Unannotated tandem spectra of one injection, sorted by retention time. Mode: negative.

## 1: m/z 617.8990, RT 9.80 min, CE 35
strong (>30%): 502.9128
medium (5-30%): 273.0587 387.0245 389.0543 500.9191 502.0383 503.9283
weak (<5%): 274.3066 275.1562 387.9686 390.1074

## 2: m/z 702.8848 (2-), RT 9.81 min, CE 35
strong (>30%): 272.9109 320.8314 585.1179 612.7676 633.7968 647.1884 656.2430 659.8987 685.1133
medium (5-30%): 275.1021 628.4849

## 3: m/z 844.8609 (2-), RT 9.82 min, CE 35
strong (>30%): 615.8723 616.9442 729.8871 730.9356
medium (5-30%): 272.9843 387.0562 500.9666 501.8900 502.9250 614.7963 728.7202 1301.8129 1414.5848 1415.5760
weak (<5%): 387.9704 389.1555 1300.7328 1413.5598

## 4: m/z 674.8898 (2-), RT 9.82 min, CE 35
strong (>30%): 290.9697 547.5238 561.1882 600.8893 619.3148 629.0732 693.9606
medium (5-30%): 656.7884

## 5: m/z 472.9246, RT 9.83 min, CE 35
strong (>30%): 427.0191 428.0034

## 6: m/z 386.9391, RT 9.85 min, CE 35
strong (>30%): 272.9398

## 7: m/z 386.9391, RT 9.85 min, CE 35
strong (>30%): 273.0047 273.9795

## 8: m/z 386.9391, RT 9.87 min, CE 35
strong (>30%): 272.9687

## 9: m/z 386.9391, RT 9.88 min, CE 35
strong (>30%): 273.0172 273.9431

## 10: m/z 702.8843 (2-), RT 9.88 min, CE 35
strong (>30%): 273.9978 589.1306 629.2054 631.2206 646.8580 1132.0225

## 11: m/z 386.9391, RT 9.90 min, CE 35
strong (>30%): 272.9561

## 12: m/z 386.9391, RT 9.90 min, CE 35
strong (>30%): 273.0612 274.0190 274.9498

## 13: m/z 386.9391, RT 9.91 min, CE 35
strong (>30%): 273.0153 273.9767

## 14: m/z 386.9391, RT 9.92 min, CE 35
strong (>30%): 272.9836 273.9904 274.9357

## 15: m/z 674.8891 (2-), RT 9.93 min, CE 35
strong (>30%): 561.0140 633.5946 647.1343 647.9861
medium (5-30%): 586.0921 617.9954 656.0361

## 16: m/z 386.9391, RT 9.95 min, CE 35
strong (>30%): 273.0218 273.9921 274.9930

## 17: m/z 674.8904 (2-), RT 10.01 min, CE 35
strong (>30%): 291.1230
medium (5-30%): 290.0474 561.8947 602.0563 647.0269

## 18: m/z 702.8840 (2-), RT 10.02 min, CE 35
strong (>30%): 588.9656 601.0831 647.7631
medium (5-30%): 275.0899 656.6052 675.2219

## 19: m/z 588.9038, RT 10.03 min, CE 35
strong (>30%): 542.5270 543.1292
medium (5-30%): 474.7390 541.9245 562.3115
weak (<5%): 429.3090 540.8055 544.9804 560.8855

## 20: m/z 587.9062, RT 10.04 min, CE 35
strong (>30%): 541.0722 542.0301 543.6470 566.9396
medium (5-30%): 428.1548 474.1172 490.2632 502.2454 503.0397 512.7399 514.3431 577.6896
weak (<5%): 404.8815

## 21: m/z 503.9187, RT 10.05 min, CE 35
strong (>30%): 273.0293 275.0085 388.9500
medium (5-30%): 274.0836 387.0048 388.0045 390.0218
weak (<5%): 158.9714 276.0651

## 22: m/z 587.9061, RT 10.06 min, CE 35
strong (>30%): 541.1097 541.8404
medium (5-30%): 428.2937 472.9673 485.9598 517.0959 542.4443 543.6802
weak (<5%): 474.1810 514.3748 527.0806 529.9631

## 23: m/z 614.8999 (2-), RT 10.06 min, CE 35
strong (>30%): 500.8622
medium (5-30%): 272.8889 386.9244
weak (<5%): 513.0861

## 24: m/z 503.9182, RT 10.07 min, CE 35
strong (>30%): 272.9665 275.0203 388.0594 388.9702 390.0396
medium (5-30%): 274.0327 276.0302 386.9459
weak (<5%): 158.9618 457.9997

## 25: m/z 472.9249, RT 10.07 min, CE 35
strong (>30%): 427.0854 428.0010

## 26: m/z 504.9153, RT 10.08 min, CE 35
strong (>30%): 275.0196 387.9182 388.9962 389.9743 390.9352
medium (5-30%): 273.0028 274.0166 275.9926 277.0603
weak (<5%): 158.9946 160.0080 161.0313 458.0940 458.9432

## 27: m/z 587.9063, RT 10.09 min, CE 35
strong (>30%): 541.8994
medium (5-30%): 428.0097 473.1793
weak (<5%): 443.0319 474.0151 540.6550 544.0040

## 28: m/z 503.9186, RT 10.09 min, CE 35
strong (>30%): 274.9736 388.1018 388.9615
medium (5-30%): 273.0176 274.0352 386.9981 389.9426
weak (<5%): 158.9653 275.9954

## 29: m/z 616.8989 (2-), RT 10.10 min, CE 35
strong (>30%): 500.9106 501.9409 502.9227
medium (5-30%): 272.9437 387.0027 387.9345 388.9999
weak (<5%): 274.0938 274.9920

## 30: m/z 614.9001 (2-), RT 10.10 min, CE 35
strong (>30%): 500.8693
medium (5-30%): 386.9329
weak (<5%): 273.0538 498.9233

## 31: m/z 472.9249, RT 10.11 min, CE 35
strong (>30%): 426.9755

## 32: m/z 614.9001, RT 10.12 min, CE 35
strong (>30%): 500.8650
medium (5-30%): 273.0345 387.0317
weak (<5%): 498.9633

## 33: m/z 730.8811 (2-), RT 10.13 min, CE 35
strong (>30%): 502.8852 616.9639
medium (5-30%): 273.0637 386.9390 388.0272 388.9368 500.9249 501.9087 614.9203 615.8902
weak (<5%): 274.0886 275.0493 958.7823 959.7913 1073.5542 1185.6958 1186.6567 1187.6942

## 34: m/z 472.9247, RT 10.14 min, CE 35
strong (>30%): 427.0019

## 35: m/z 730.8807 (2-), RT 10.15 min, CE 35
strong (>30%): 502.9506 616.9507
medium (5-30%): 273.0241 386.9352 389.0687 500.9268 502.0717 614.8525 616.0476
weak (<5%): 274.0916 275.0716 387.9984 657.0649

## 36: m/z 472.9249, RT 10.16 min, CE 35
strong (>30%): 426.9939

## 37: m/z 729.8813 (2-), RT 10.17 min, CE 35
strong (>30%): 500.9241 502.0048 614.8311 615.8987
medium (5-30%): 272.9678 387.0008 627.9617 656.0117
weak (<5%): 387.9767 654.6352 657.1413 675.1422 683.6770 685.1097 696.9482

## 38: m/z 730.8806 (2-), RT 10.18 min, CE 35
strong (>30%): 502.8893 615.8470 616.8972
medium (5-30%): 272.9353 386.9781 389.0013 500.9141 501.8981 614.8768
weak (<5%): 274.0597 275.0383 387.8716 657.0908 684.6214

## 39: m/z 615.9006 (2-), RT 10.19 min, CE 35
strong (>30%): 500.9316 501.8924
medium (5-30%): 272.9590 386.9792 387.9622
weak (<5%): 274.0025

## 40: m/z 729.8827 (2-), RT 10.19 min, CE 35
strong (>30%): 500.9104 501.9472 614.7197 615.9230
medium (5-30%): 255.7546 273.1270 275.1964 387.0342 613.0266 617.3253 655.8022 657.0309
weak (<5%): 301.0421 387.9195 610.2676 628.9116 670.2405 683.7978

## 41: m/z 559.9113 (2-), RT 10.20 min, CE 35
strong (>30%): 174.9842 356.1252 446.0752 486.0749 515.9175 525.2129
medium (5-30%): 444.9547 456.1708 489.6038 502.7849 504.2013 530.7070 531.8300 542.0726 550.2333

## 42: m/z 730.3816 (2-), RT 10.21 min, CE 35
strong (>30%): 500.9515 501.9273 615.8850
medium (5-30%): 272.9858 386.9252 387.9615 614.9891 616.9344 1186.4584
weak (<5%): 274.0514 503.0521 627.7242 655.9807 843.9136 956.9192 958.0069 958.7388 1072.7126

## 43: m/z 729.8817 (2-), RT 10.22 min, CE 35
strong (>30%): 500.9190 501.9044 614.8754 615.8122
medium (5-30%): 273.0363 386.9773 387.9785 655.9147 673.8613
weak (<5%): 274.0527 616.4443 627.6114 628.2391 657.0258 683.8035 702.0804 1186.8528

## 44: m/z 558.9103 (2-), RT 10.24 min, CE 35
strong (>30%): 174.8142 354.9977 443.8633 484.9524 486.8278 530.1983 541.0757
medium (5-30%): 160.2072 187.0336 358.9701 549.0792

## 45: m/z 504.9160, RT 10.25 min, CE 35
strong (>30%): 275.0259 388.0403 389.0191 389.9706 391.0287
medium (5-30%): 272.9956 274.0886 276.0065 277.0421 387.1304 458.9077
weak (<5%): 158.9789 160.0544 161.0469 457.9843 459.9551 487.0719

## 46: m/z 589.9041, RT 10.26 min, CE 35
strong (>30%): 476.0536 543.3633 544.0707
medium (5-30%): 445.2544 474.1563 503.2595 516.3295 533.7843 545.4355 546.0774 561.3150 561.9724 563.0574
weak (<5%): 192.0402 444.2028 472.9606 487.0436 571.8463

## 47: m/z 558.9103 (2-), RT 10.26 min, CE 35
strong (>30%): 160.9264 174.8449 354.8092 443.1240 453.1441 469.0227 486.6531 513.1171 531.8707
medium (5-30%): 158.9324 275.0260 443.8656 483.0810 485.9943 531.1271 541.0960

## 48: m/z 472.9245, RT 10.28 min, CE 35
strong (>30%): 426.9993 427.9970
weak (<5%): 429.9246

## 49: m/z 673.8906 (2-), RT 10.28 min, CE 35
strong (>30%): 559.8160 583.8157 599.9541 600.7681 627.9330 958.1655
medium (5-30%): 247.8602 274.9673 389.0543 390.8858 556.2470 558.1091 581.2381 597.0950 617.9081 627.1895 845.8711 1073.7239

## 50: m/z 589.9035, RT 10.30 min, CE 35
strong (>30%): 543.2831 543.9025
weak (<5%): 273.8627 387.9897 429.0936 430.1937 469.4859 473.1702 474.8569 475.9680 513.9111 534.1256 541.6408 545.8436 561.8182

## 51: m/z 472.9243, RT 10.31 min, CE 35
strong (>30%): 429.0077
medium (5-30%): 427.9915
weak (<5%): 361.0223

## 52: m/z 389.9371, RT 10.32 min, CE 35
strong (>30%): 273.0044 274.1241 275.0187 275.9556
medium (5-30%): 345.8200
weak (<5%): 299.8981 301.8748

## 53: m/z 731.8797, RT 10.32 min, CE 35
strong (>30%): 501.9204 504.0398 617.8598
medium (5-30%): 272.9267 386.9016 389.0435 500.9618 502.9572 615.8344 616.9114 657.9494 658.9712 676.0759
weak (<5%): 275.0077 276.1709 388.0654 618.9655 647.7119

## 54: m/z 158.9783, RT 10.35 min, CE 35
strong (>30%): 114.8967
medium (5-30%): 130.9400

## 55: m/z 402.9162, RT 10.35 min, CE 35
strong (>30%): 289.0623
weak (<5%): 273.0302 357.1494 358.7830

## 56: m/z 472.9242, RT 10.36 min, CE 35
strong (>30%): 428.1058 429.0441
medium (5-30%): 361.0396

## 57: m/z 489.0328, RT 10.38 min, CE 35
strong (>30%): 272.9340
medium (5-30%): 158.9420 443.0215
weak (<5%): 199.0254 228.8853 274.1478 375.2047 415.1178 471.0654

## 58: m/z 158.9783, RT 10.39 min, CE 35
strong (>30%): 114.9003
medium (5-30%): 130.9786

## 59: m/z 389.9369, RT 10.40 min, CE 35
strong (>30%): 274.0251 275.0128 275.9553 345.8376
medium (5-30%): 273.0073 301.9193
weak (<5%): 159.0582 299.9854 318.0419 327.9138 343.6927

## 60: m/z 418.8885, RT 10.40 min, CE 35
strong (>30%): 272.9390
medium (5-30%): 274.0556
weak (<5%): 158.8851 275.0373 305.0403 372.4116 373.2067 375.0761 400.9854

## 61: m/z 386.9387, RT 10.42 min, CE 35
strong (>30%): 272.9903
weak (<5%): 256.8708 341.2453

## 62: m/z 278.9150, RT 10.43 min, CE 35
strong (>30%): 234.9229
medium (5-30%): 251.0404
weak (<5%): 232.9439

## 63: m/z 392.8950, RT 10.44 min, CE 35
strong (>30%): 278.9391
weak (<5%): 346.8557 348.9232

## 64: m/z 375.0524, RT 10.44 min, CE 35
strong (>30%): 158.9431 329.0396
medium (5-30%): 114.9382 261.1685 294.9274 356.9983
weak (<5%): 240.8419 245.8300 284.9559 301.9941 311.3803 317.9840 326.1502 330.2658 335.3487 341.4172

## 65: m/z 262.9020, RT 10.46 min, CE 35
strong (>30%): 216.8753

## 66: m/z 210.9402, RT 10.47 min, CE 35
strong (>30%): 164.8678

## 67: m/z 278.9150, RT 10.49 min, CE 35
strong (>30%): 232.8844 234.9063
medium (5-30%): 250.9952

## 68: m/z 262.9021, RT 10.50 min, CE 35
strong (>30%): 216.8599

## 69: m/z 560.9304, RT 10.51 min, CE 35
strong (>30%): 315.0062 412.7060
medium (5-30%): 423.0319 462.5240
weak (<5%): 374.6592 447.0319 471.9426 472.9864 481.0984 481.9984 504.8997 512.5508 519.4197 521.5427 543.1630

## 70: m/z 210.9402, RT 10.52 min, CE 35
strong (>30%): 164.8676

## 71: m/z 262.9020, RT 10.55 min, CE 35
strong (>30%): 216.8761

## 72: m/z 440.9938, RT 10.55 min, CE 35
strong (>30%): 342.9105 394.7365
medium (5-30%): 195.0183 255.0496 321.0645 341.0876 353.9653 396.7606 417.9338 423.0074 423.8875
weak (<5%): 305.2074 336.9472 338.9860 342.2027 355.0946 357.0016 360.9814

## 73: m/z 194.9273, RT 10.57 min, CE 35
strong (>30%): 96.9111
weak (<5%): 176.9979

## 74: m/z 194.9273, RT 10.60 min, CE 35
strong (>30%): 96.9106

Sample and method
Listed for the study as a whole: Petroselinum crispum, blank sample
MS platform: LTQ-FT (Thermo Fisher Scientific)
This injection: treatment: cultivation shelf grown, 15N labeled; cultivar: Paramount; organism: Petroselinum crispum; tissue: root
Title: LC-MS analysis of parsley
Repository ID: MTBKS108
